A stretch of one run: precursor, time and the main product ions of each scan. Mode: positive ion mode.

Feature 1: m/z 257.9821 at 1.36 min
Tall [above 20% of base peak]: 134.9556 / 178.9466. Medium [5-20%]: 101.9510 / 109.1009 / 135.8907 / 135.9601 / 162.9753 / 178.8986 / 180.9461 / 182.9085 / 187.0772 / 196.9579 / 206.9755 / 256.2594.

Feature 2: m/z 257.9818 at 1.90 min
Tall [above 20% of base peak]: 134.9561 / 178.9458 / 179.9592. Medium [5-20%]: 97.1038 / 119.0013 / 132.0573 / 162.9743 / 169.1252 / 180.9496 / 196.1433 / 196.9570 / 215.0378 / 237.9772 / 256.2619.

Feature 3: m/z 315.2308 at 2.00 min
Tall [above 20% of base peak]: 313.2140 / 315.2268. Medium [5-20%]: 140.0705 / 147.1199 / 162.9746 / 208.9648 / 230.9614 / 238.1443 / 247.0125 / 254.8753 / 256.9151 / 275.1241 / 287.0221 / 313.1637.

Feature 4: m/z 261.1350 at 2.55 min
Tall [above 20% of base peak]: 261.1314. Medium [5-20%]: 152.9506 / 178.9459 / 179.9779 / 180.9889 / 184.0258 / 201.1272 / 205.1609 / 259.1127. Short [below 5%]: 70.9403 / 95.0843 / 101.0056 / 169.9929 / 182.9455.

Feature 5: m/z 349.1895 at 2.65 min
Tall [above 20% of base peak]: 119.1031 / 140.0655 / 160.1393 / 164.9220 / 178.9542 / 186.9245 / 198.9654 / 246.9338 / 273.9381 / 308.1468 / 309.1573 / 323.3958 / 329.8919 / 347.1407.

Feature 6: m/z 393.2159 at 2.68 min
Tall [above 20% of base peak]: 393.2108. Medium [5-20%]: 149.0258. Short [below 5%]: 138.9676 / 189.1678 / 237.9257 / 260.1668 / 272.8701 / 288.9466 / 293.9172 / 304.8990 / 312.9445 / 333.0041 / 334.8044 / 335.0630.

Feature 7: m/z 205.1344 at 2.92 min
Tall [above 20% of base peak]: 162.9725 / 178.1214 / 205.1321. Medium [5-20%]: 122.0644 / 125.9878 / 134.9757 / 153.0397 / 154.0829 / 163.0314 / 166.9885 / 179.1264 / 180.9799 / 184.0976 / 191.0371.

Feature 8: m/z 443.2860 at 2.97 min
Tall [above 20% of base peak]: 105.0703 / 109.1028 / 147.1126 / 149.0596 / 161.8971 / 163.1530 / 195.0659 / 223.1033 / 234.1140 / 271.1372 / 364.9140 / 391.0556 / 425.2714 / 441.2933.

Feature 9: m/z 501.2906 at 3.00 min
Tall [above 20% of base peak]: 163.0770 / 197.1087 / 225.0161 / 293.1370 / 322.2412 / 349.2326 / 365.0133 / 414.4595 / 418.0775 / 455.0502 / 467.2090 / 467.2392 / 499.2627 / 499.3285.

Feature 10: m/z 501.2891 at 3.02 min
Tall [above 20% of base peak]: 501.2829. Medium [5-20%]: 108.0888 / 329.1888 / 334.1900 / 380.8631 / 382.9907 / 392.8530 / 404.8645 / 423.8312 / 428.3009 / 455.2712 / 455.3137 / 498.2437 / 499.2646.

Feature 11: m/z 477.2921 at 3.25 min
Tall [above 20% of base peak]: 203.1805 / 257.2239 / 275.2403 / 397.2706 / 441.2619 / 442.2688 / 459.2739 / 460.2725. Medium [5-20%]: 119.0848 / 189.1626 / 255.0855 / 415.2869 / 423.2496 / 475.2723.

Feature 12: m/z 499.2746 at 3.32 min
Tall [above 20% of base peak]: 499.2675. Medium [5-20%]: 223.0204 / 497.2861. Short [below 5%]: 124.0563 / 224.0272 / 226.9549 / 258.2257 / 336.2323 / 421.2580 / 455.2812 / 478.2895 / 483.2926 / 485.2779 / 497.2336.

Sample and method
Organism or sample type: Cyanobacteria
MS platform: maXis
Preparation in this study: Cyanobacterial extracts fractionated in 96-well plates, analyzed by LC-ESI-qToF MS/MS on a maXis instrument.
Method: LC-ESI-qToF MS/MS, maXis
Data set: Cyanobacteria
